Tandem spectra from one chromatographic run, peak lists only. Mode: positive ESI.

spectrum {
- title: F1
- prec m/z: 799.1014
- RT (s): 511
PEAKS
217.018|58,
411.048|100,
587.055|4,
605.070|36,
799.104|17
}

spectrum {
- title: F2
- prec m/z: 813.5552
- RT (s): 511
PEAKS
184.074|42,
217.018|68,
619.527|100,
633.643|5,
795.687|12,
813.555|21
}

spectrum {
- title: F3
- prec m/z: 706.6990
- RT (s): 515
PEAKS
59.063|100,
262.251|6,
264.266|6,
409.331|35,
411.350|19,
463.379|13,
489.397|35,
517.421|21,
519.446|16,
545.461|11,
607.625|28,
621.526|5,
630.624|41,
646.543|14,
647.550|5,
648.636|10
}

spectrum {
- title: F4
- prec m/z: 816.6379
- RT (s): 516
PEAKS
184.073|100,
185.077|14,
195.036|47,
758.562|8,
798.698|4
}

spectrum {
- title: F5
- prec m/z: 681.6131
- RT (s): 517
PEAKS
59.063|35,
495.265|1,
496.264|3,
552.325|2,
608.391|4,
664.455|19,
681.613|100
}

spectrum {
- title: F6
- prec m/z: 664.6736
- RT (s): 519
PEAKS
59.063|20,
278.284|10,
279.286|18,
280.291|8,
297.294|3,
496.268|6,
552.330|3,
606.615|4,
608.388|4,
628.633|6,
629.518|4,
629.542|6,
646.541|3,
646.632|100,
647.552|4
}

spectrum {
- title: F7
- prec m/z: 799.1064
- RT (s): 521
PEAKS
217.018|59,
393.035|3,
411.046|100,
587.058|6,
605.071|35,
799.101|19
}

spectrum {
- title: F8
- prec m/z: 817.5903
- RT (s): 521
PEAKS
184.073|100,
185.076|25,
186.078|5,
195.036|69,
634.558|4,
757.477|3,
757.563|4,
759.556|7,
759.578|3,
799.678|6,
817.601|52
}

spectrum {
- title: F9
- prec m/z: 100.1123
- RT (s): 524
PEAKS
53.043|4,
55.058|100,
83.088|77,
100.114|53
}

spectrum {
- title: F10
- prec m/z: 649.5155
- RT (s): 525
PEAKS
250.257|7,
253.272|4,
259.071|3,
262.256|11,
263.257|10,
264.269|22,
265.272|8,
280.256|4,
282.279|8,
397.322|4,
613.624|9,
631.620|82,
649.516|100
}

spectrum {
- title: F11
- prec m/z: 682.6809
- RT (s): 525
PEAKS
59.063|14,
251.258|3,
294.992|3,
465.392|7,
465.402|3,
493.392|5,
496.264|3,
497.259|3,
553.337|7,
589.574|3,
595.643|4,
601.593|3,
608.373|3,
608.405|3,
609.380|4,
609.403|10,
619.595|7,
619.628|9,
637.625|3,
665.451|25,
665.479|13,
682.675|100
}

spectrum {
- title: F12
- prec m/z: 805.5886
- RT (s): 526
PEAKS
184.073|76,
185.078|10,
195.036|87,
267.275|8,
285.277|7,
341.299|35,
342.313|16,
343.310|13,
359.318|39,
360.322|37,
361.314|7,
427.257|14,
428.253|19,
429.243|38,
429.267|12,
430.249|48,
484.391|10,
486.389|13,
788.560|7,
788.578|11,
788.595|9,
805.579|100
}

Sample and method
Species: Homo sapiens
Study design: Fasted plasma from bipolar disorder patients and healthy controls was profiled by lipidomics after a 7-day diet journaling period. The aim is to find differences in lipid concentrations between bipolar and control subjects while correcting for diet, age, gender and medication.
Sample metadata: clinical group: bipolar disorder (type I); material: fasted plasma; method: positive mode QTOF
Title: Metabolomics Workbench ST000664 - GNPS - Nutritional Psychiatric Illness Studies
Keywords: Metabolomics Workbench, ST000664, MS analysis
